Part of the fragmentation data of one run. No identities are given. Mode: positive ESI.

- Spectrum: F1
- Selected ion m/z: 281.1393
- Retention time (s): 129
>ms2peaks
281.138 = 100,
223.110 = 42,
178.038 = 41,
103.051 = 38,
158.997 = 38,
177.999 = 38,
214.048 = 38,
251.119 = 38,
201.017 = 37,
125.054 = 36,
133.086 = 36,
98.975 = 36,
131.085 = 36,
123.042 = 34,
238.055 = 33,
154.061 = 32,
177.113 = 31,
221.058 = 31,
129.106 = 25,
279.182 = 24,
265.067 = 23,
279.099 = 20

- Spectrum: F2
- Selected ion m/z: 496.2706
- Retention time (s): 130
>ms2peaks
185.079 = 100,
125.059 = 60,
281.103 = 31,
227.090 = 25,
153.053 = 22,
157.184 = 21,
299.113 = 21,
173.087 = 21,
209.087 = 20,
311.118 = 20,
295.108 = 20,
373.180 = 20,
115.037 = 19,
178.068 = 19,
323.063 = 19,
365.036 = 19,
318.107 = 18,
154.070 = 18,
186.088 = 18,
170.055 = 17,
345.092 = 17,
351.107 = 17

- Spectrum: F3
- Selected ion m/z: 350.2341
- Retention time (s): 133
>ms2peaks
88.124 = 100,
126.062 = 97,
283.927 = 97,
129.097 = 95,
182.810 = 95,
179.043 = 92,
291.173 = 92,
220.100 = 90,
182.079 = 89,
186.080 = 89,
268.066 = 89,
153.056 = 87,
154.064 = 87,
245.041 = 84,
260.078 = 84,
216.068 = 79,
156.039 = 75,
285.889 = 72,
313.185 = 71,
105.067 = 69,
188.023 = 69,
189.092 = 69

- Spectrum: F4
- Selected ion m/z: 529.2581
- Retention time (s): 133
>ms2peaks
424.675 = 100,
511.347 = 90,
245.830 = 78,
295.108 = 76,
240.113 = 71,
461.968 = 69,
371.233 = 68,
235.085 = 66,
394.798 = 66,
439.084 = 66,
323.042 = 65,
369.212 = 65,
397.130 = 62,
432.127 = 62,
285.163 = 59,
369.105 = 57,
470.947 = 56,
245.992 = 54,
529.252 = 50,
337.098 = 49,
324.969 = 44,
527.265 = 44

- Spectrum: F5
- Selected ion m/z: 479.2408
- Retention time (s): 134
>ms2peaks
185.081 = 100,
209.082 = 85,
281.099 = 78,
197.079 = 56,
227.091 = 50,
251.085 = 50,
252.090 = 47,
299.111 = 39,
476.722 = 35,
207.061 = 28,
301.121 = 28,
317.116 = 27,
104.113 = 27,
231.996 = 26,
258.963 = 26,
97.026 = 25,
167.071 = 25,
205.055 = 24,
212.117 = 24,
282.093 = 24,
300.107 = 24,
465.247 = 24

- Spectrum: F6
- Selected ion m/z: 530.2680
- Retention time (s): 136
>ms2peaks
231.096 = 100,
499.145 = 90,
465.264 = 87,
214.052 = 85,
232.087 = 84,
264.019 = 82,
311.139 = 79,
210.078 = 76,
369.114 = 76,
308.973 = 74,
138.057 = 71,
234.077 = 71,
169.050 = 69,
212.990 = 69,
316.112 = 68,
153.055 = 66,
257.102 = 65,
370.130 = 65,
517.115 = 65,
276.986 = 63,
287.129 = 63,
410.266 = 61

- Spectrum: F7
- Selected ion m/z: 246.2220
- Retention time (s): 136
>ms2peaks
209.041 = 100,
217.038 = 91,
230.018 = 84,
169.122 = 80,
221.025 = 77,
175.085 = 73,
199.187 = 73,
243.058 = 73,
162.973 = 71,
211.131 = 71,
229.219 = 63,
215.066 = 61,
209.116 = 55,
235.037 = 50,
120.078 = 48,
200.121 = 46

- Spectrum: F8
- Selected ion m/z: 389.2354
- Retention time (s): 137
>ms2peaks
154.014 = 100,
243.012 = 98,
149.059 = 94,
321.042 = 94,
107.051 = 92,
147.044 = 92,
195.124 = 85,
268.079 = 85,
295.201 = 83,
235.125 = 77,
213.116 = 75,
181.095 = 71,
234.065 = 67,
169.029 = 62,
304.130 = 60,
387.249 = 58,
227.075 = 56,
327.194 = 56,
95.069 = 15

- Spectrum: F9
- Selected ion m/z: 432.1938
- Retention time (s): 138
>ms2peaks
373.133 = 100,
251.126 = 87,
167.068 = 80,
139.040 = 77,
369.117 = 77,
250.118 = 74,
115.055 = 72,
321.235 = 71,
283.130 = 69,
134.087 = 64,
165.088 = 62,
427.144 = 62,
302.044 = 61,
300.107 = 59,
241.141 = 57,
193.048 = 54,
269.172 = 54,
197.120 = 52,
419.704 = 52,
341.001 = 51,
187.086 = 48,
374.131 = 48

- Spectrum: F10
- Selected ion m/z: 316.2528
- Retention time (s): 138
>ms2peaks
263.086 = 100,
194.058 = 78,
251.091 = 70,
152.045 = 69,
273.081 = 69,
197.079 = 67,
123.077 = 65,
185.180 = 65,
220.080 = 65,
183.068 = 64,
167.071 = 61,
182.052 = 61,
209.082 = 61,
273.052 = 60,
184.077 = 57,
233.943 = 57,
297.030 = 57,
298.905 = 57,
274.075 = 54,
223.107 = 53,
102.088 = 52,
125.054 = 52

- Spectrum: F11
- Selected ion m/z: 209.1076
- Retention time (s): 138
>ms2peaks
138.949 = 100,
194.059 = 97,
140.964 = 74,
179.033 = 74,
115.055 = 73,
189.950 = 73,
133.068 = 61,
149.098 = 58,
107.045 = 56,
190.090 = 53,
166.960 = 50,
135.179 = 27,
190.969 = 23

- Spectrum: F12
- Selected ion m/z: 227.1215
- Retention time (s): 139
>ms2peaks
91.055 = 100,
139.078 = 98,
225.154 = 98,
142.980 = 91,
160.064 = 84,
211.092 = 84,
167.070 = 82,
209.123 = 82,
181.044 = 79,
146.928 = 77,
115.964 = 75,
141.007 = 75,
147.116 = 75,
169.076 = 75,
149.000 = 74,
200.006 = 72,
212.062 = 72,
225.100 = 72,
145.931 = 65,
135.830 = 61,
151.109 = 61,
155.969 = 49

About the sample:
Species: Homo sapiens
Acquired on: maXis
Preparation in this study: Moist swabs (50% ethanol), extracted in ethanol-water (1:1); reverse-phase C18 LC, ESI positive, Bruker maXis Impact MS/MS.
Study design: Skin swabs from many body sites of two healthy volunteers were analysed by LC-MS/MS to map the molecular composition of the skin surface in 3D. Beauty products used by the subjects and blanks are also included.
Material: skin swab
Extract: ethanol-water (1:1)
Method: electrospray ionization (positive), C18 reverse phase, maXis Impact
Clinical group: healthy
Data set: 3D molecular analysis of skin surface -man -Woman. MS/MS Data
